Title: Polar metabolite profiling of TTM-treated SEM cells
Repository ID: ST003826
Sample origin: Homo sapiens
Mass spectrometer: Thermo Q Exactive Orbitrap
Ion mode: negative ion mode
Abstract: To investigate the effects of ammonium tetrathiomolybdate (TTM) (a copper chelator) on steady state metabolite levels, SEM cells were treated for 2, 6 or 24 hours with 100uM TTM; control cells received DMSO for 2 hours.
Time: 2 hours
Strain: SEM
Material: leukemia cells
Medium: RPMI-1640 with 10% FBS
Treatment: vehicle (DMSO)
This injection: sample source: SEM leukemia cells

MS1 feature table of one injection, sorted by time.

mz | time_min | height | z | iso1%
421.062 | 12.30 | 1.0e6 | - | -
184.025 | 12.30 | 8.5e5 | - | -
296.025 | 12.30 | 5.5e5 | - | -
360.971 | 12.30 | 3.3e5 | - | -
465.088 | 12.30 | 2.7e5 | - | -
389.072 | 12.30 | 2.3e5 | - | -
157.050 | 12.30 | 2.1e5 | - | -
154.014 | 12.32 | 1.6e6 | - | -
390.981 | 12.32 | 1.1e6 | - | -
357.046 | 12.32 | 6.9e5 | - | -
289.056 | 12.32 | 6.4e5 | - | -
168.030 | 12.32 | 4.9e5 | - | -
215.019 | 12.34 | 1.6e6 | 1 | 12
338.044 | 12.34 | 8.2e5 | - | -
206.030 | 12.34 | 4.5e5 | - | -
420.078 | 12.34 | 2.4e5 | - | -
353.072 | 12.36 | 1.2e6 | 1 | 14
285.025 | 12.36 | 7.1e5 | - | -
277.056 | 12.36 | 3.9e5 | - | -
378.067 | 12.36 | 2.9e5 | - | -
286.056 | 12.36 | 2.9e5 | - | -
356.062 | 12.36 | 2.3e5 | - | -
262.952 | 12.36 | 2.2e5 | - | -
304.078 | 12.36 | 2.1e5 | - | -
245.030 | 12.38 | 3.4e6 | 1 | 11
410.094 | 12.38 | 9.5e5 | 1 | 16
477.088 | 12.38 | 2.6e5 | - | -
125.006 | 12.38 | 2.5e5 | - | -
125.994 | 12.38 | 2.3e5 | - | -
154.996 | 12.38 | 2.0e5 | - | -
110.991 | 12.40 | 3.2e5 | - | -
231.051 | 12.40 | 2.2e5 | - | -
154.965 | 12.40 | 1.9e5 | - | -
204.015 | 12.42 | 3.9e5 | - | -
137.035 | 12.42 | 2.3e5 | - | -
237.025 | 12.44 | 2.3e6 | 1 | 8
321.035 | 12.44 | 8.3e5 | - | -
198.986 | 12.44 | 4.1e5 | - | -
390.067 | 12.44 | 3.4e5 | - | -
230.030 | 12.44 | 3.2e5 | - | -
331.050 | 12.44 | 3.2e5 | - | -
143.035 | 12.44 | 3.2e5 | - | -
444.078 | 12.44 | 2.5e5 | - | -
411.077 | 12.44 | 2.4e5 | - | -
313.056 | 12.44 | 2.2e5 | - | -
422.065 | 12.44 | 2.2e5 | - | -
351.037 | 12.44 | 2.2e5 | - | -
139.993 | 12.44 | 2.1e5 | - | -
151.993 | 12.44 | 2.1e5 | - | -
103.040 | 12.44 | 2.0e5 | - | -
177.004 | 12.46 | 1.6e6 | - | -
259.045 | 12.46 | 5.9e5 | - | -
378.048 | 12.46 | 5.7e5 | - | -
164.983 | 12.46 | 3.7e5 | - | -
369.067 | 12.46 | 3.7e5 | - | -
288.917 | 12.46 | 3.4e5 | - | -
183.029 | 12.46 | 3.2e5 | - | -
374.073 | 12.46 | 2.0e5 | - | -
108.004 | 12.48 | 4.8e5 | - | -
141.019 | 12.48 | 3.3e5 | - | -
461.057 | 12.48 | 3.0e5 | - | -
219.968 | 12.48 | 2.4e5 | - | -
393.981 | 12.48 | 2.2e5 | - | -
275.040 | 12.50 | 2.7e6 | 1 | 14
458.902 | 12.50 | 1.9e6 | 1 | 18
330.046 | 12.50 | 1.9e6 | - | -
315.035 | 12.50 | 1.7e6 | 1 | 13
229.035 | 12.50 | 9.0e5 | - | -
273.061 | 12.50 | 5.9e5 | - | -
386.073 | 12.50 | 3.7e5 | - | -
319.066 | 12.50 | 3.2e5 | - | -
414.067 | 12.50 | 2.7e5 | - | -
122.991 | 12.50 | 2.5e5 | - | -
161.045 | 12.50 | 2.5e5 | - | -
384.057 | 12.50 | 2.4e5 | - | -
140.035 | 12.50 | 2.2e5 | - | -
252.014 | 12.50 | 1.9e5 | - | -
199.982 | 12.52 | 3.1e6 | 1 | 9
301.020 | 12.52 | 2.8e6 | 1 | 12
372.057 | 12.52 | 1.4e6 | 1 | 16
352.052 | 12.52 | 1.4e6 | - | -
257.030 | 12.52 | 1.3e6 | 1 | 10
217.035 | 12.52 | 1.1e6 | - | -
299.040 | 12.52 | 9.6e5 | - | -
286.919 | 12.52 | 7.5e5 | - | -
405.067 | 12.52 | 6.9e5 | - | -
213.004 | 12.52 | 6.7e5 | - | -
182.993 | 12.52 | 5.9e5 | - | -
433.062 | 12.52 | 5.8e5 | - | -
136.994 | 12.52 | 4.9e5 | - | -
197.996 | 12.52 | 4.6e5 | - | -
118.022 | 12.52 | 3.6e5 | - | -
271.045 | 12.52 | 3.6e5 | - | -
185.045 | 12.52 | 3.6e5 | - | -
197.994 | 12.52 | 3.4e5 | - | -
439.073 | 12.52 | 3.4e5 | - | -
229.958 | 12.52 | 3.2e5 | - | -
211.024 | 12.52 | 2.7e5 | - | -
314.005 | 12.52 | 2.1e5 | - | -
349.077 | 12.52 | 2.0e5 | - | -
168.984 | 12.55 | 3.5e5 | - | -
356.008 | 12.55 | 1.9e5 | - | -
353.053 | 12.57 | 4.2e5 | - | -
381.047 | 12.57 | 2.4e5 | - | -
290.023 | 12.57 | 2.2e5 | - | -
161.009 | 12.59 | 2.3e6 | - | -
127.003 | 12.59 | 1.3e6 | - | -
73.029 | 12.59 | 2.8e5 | - | -
138.986 | 12.59 | 2.2e5 | - | -
285.061 | 12.59 | 2.0e5 | - | -
279.052 | 12.61 | 1.5e6 | - | -
263.021 | 12.61 | 7.3e5 | - | -
233.011 | 12.61 | 6.6e5 | - | -
309.062 | 12.61 | 4.8e5 | - | -
295.885 | 12.61 | 2.8e5 | - | -
74.025 | 12.61 | 2.2e5 | - | -
139.040 | 12.63 | 3.1e5 | - | -
383.083 | 12.63 | 2.5e5 | - | -
124.004 | 12.63 | 1.9e5 | - | -
317.051 | 12.65 | 3.5e6 | 1 | 13
219.014 | 12.65 | 3.1e6 | 1 | 8
321.046 | 12.65 | 1.6e6 | 1 | 12
304.031 | 12.65 | 1.2e6 | - | -
300.036 | 12.65 | 8.3e5 | - | -
260.041 | 12.65 | 6.1e5 | - | -
194.993 | 12.65 | 5.3e5 | - | -
283.045 | 12.65 | 4.0e5 | - | -
269.030 | 12.65 | 3.9e5 | - | -
142.998 | 12.65 | 3.8e5 | - | -
267.014 | 12.65 | 3.8e5 | - | -
292.039 | 12.65 | 2.2e5 | - | -
198.040 | 12.67 | 5.9e5 | - | -
522.986 | 12.67 | 5.0e5 | - | -
196.025 | 12.67 | 3.6e5 | - | -
394.062 | 12.67 | 2.1e5 | - | -
543.966 | 12.69 | 3.3e5 | - | -
240.014 | 12.71 | 2.3e6 | 1 | 11
233.030 | 12.71 | 1.4e6 | - | -
152.035 | 12.71 | 3.7e5 | - | -
416.083 | 12.71 | 3.3e5 | - | -
475.072 | 12.71 | 2.5e5 | - | -
252.998 | 12.73 | 4.9e5 | - | -
331.066 | 12.73 | 4.0e5 | - | -
228.999 | 12.73 | 3.6e5 | - | -
185.009 | 12.73 | 3.6e5 | - | -
314.051 | 12.73 | 3.2e5 | - | -
341.051 | 12.73 | 2.5e5 | - | -
312.036 | 12.75 | 3.4e5 | - | -
442.017 | 12.77 | 2.3e5 | - | -
276.072 | 12.81 | 1.7e6 | 1 | 11
371.025 | 12.81 | 1.4e6 | 1 | 14
320.062 | 12.81 | 1.3e6 | 1 | 16
193.035 | 12.81 | 5.3e5 | - | -
321.966 | 12.81 | 3.0e5 | - | -
430.062 | 12.81 | 2.0e5 | - | -
145.014 | 12.83 | 3.4e6 | 1 | 5
87.009 | 12.83 | 1.8e6 | - | -
112.988 | 12.83 | 1.4e6 | - | -
265.019 | 12.83 | 1.1e6 | - | -
170.993 | 12.83 | 9.2e5 | - | -
101.024 | 12.83 | 8.9e5 | - | -
339.057 | 12.83 | 6.1e5 | - | -
340.031 | 12.83 | 5.3e5 | - | -
228.015 | 12.83 | 4.4e5 | - | -
240.999 | 12.83 | 2.1e5 | - | -
309.063 | 12.85 | 1.2e6 | - | -
295.030 | 12.85 | 7.0e5 | - | -
507.079 | 12.85 | 6.1e5 | - | -
396.969 | 12.85 | 4.9e5 | - | -
307.047 | 12.85 | 4.0e5 | - | -
259.984 | 12.85 | 3.5e5 | - | -
381.047 | 12.85 | 2.4e5 | - | -
123.902 | 12.85 | 2.3e5 | - | -
477.068 | 12.85 | 2.1e5 | - | -
506.082 | 12.85 | 1.9e5 | - | -
364.990 | 12.87 | 3.3e6 | 1 | 14
257.981 | 12.87 | 1.1e6 | - | -
297.882 | 12.87 | 2.0e5 | - | -
265.056 | 12.87 | 2.0e5 | - | -
579.027 | 12.89 | 3.1e5 | - | -
130.998 | 12.89 | 1.9e5 | - | -
180.030 | 12.91 | 5.6e5 | - | -
353.036 | 12.93 | 1.0e6 | - | -
223.024 | 12.93 | 2.0e5 | - | -
391.052 | 12.95 | 2.2e6 | 1 | 18
181.014 | 12.95 | 1.3e6 | - | -
325.041 | 12.95 | 5.2e5 | - | -
177.040 | 12.95 | 3.4e5 | - | -
371.062 | 12.95 | 3.3e5 | - | -
344.062 | 12.95 | 2.5e5 | - | -
341.015 | 12.97 | 1.2e6 | 1 | 17
379.052 | 12.97 | 8.2e5 | - | -
253.010 | 12.97 | 2.0e5 | - | -
254.030 | 12.99 | 9.0e5 | - | -
268.009 | 12.99 | 8.9e5 | - | -
224.020 | 12.99 | 4.6e5 | - | -
334.050 | 12.99 | 1.9e5 | - | -
306.046 | 13.01 | 6.2e5 | - | -
232.009 | 13.01 | 3.0e5 | - | -
124.988 | 13.01 | 2.0e5 | - | -
